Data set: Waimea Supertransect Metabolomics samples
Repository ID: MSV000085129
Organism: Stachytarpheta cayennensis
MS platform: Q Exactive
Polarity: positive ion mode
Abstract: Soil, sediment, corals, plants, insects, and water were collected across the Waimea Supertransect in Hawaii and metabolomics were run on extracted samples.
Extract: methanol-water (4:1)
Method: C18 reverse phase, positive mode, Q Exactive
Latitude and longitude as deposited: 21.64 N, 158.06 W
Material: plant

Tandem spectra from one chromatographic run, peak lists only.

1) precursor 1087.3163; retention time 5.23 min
mz,intensity
467.131,999
231.063,467
435.104,263
229.048,191
423.140,136
199.037,70
391.118,65
437.122,58
312.838,53
247.937,53
664.791,52

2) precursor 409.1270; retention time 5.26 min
mz,intensity
409.126,999
203.068,735
204.075,515
145.062,321
363.120,284
229.047,219
202.060,203
348.096,126
377.066,112
205.084,106
304.107,100
381.131,70
175.073,67
281.117,65
230.055,62
317.044,60
198.029,59
289.051,58

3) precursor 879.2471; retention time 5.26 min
mz,intensity
467.130,999
229.047,527
245.079,381
435.105,271
217.083,150
391.115,75
423.142,69
213.052,65
379.150,58
382.148,53
593.087,48
231.101,42
208.225,39
94.863,37
79.898,32

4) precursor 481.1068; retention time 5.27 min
mz,intensity
481.107,999
244.034,129
245.079,103
247.057,92
217.085,59
171.836,58
192.164,55
224.953,55

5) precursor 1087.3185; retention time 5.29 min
mz,intensity
231.063,999
467.131,305
199.036,280
229.046,278
437.119,176
203.068,79
213.052,64
435.107,61
982.545,35
662.719,33
347.398,33

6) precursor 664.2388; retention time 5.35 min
mz,intensity
207.065,999
395.112,290
175.039,283
205.050,207
193.050,195
363.084,108
147.044,101
381.095,99
206.057,95
335.090,84
349.069,73
303.063,66
472.735,60
445.317,58
449.324,52
108.113,51

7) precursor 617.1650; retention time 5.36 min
mz,intensity
205.049,999
335.091,432
207.065,385
379.081,140
191.034,125
206.057,125
173.023,116
175.039,92
319.060,86
347.055,81
291.065,52
307.095,48
275.069,42
351.086,39
411.107,39
233.044,35
147.044,35
145.028,34

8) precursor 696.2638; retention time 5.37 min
mz,intensity
207.065,999
175.039,226
193.049,184
363.086,120
147.044,75
381.097,50
263.237,37
395.113,36
303.065,34
245.226,34
337.274,33

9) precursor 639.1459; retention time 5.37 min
mz,intensity
229.047,999
228.039,813
227.031,576
390.108,110
433.087,98
207.065,60
208.069,42
366.106,41

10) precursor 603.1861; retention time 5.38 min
mz,intensity
191.070,999
159.044,478
603.187,324
365.102,134
337.106,90
189.055,89
207.064,89
305.082,75
131.049,72
333.076,63
175.039,56
277.086,56
192.077,53
193.049,52
289.086,51
287.070,44
147.044,41
347.091,41

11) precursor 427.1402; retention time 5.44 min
mz,intensity
221.081,999
193.049,889
175.039,715
207.065,558
147.044,355
363.085,126
165.055,122
303.065,118
161.023,93
275.070,90
335.091,57
119.050,46
317.046,43
377.102,42
191.071,37
247.074,35
335.055,31

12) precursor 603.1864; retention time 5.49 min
mz,intensity
191.070,999
365.102,393
159.044,360
289.085,271
189.054,202
207.065,132
179.070,120
305.080,115
337.107,109
277.085,107
333.076,106
397.130,91
175.039,86
249.091,64
347.091,62
205.050,56
261.091,53
131.049,50
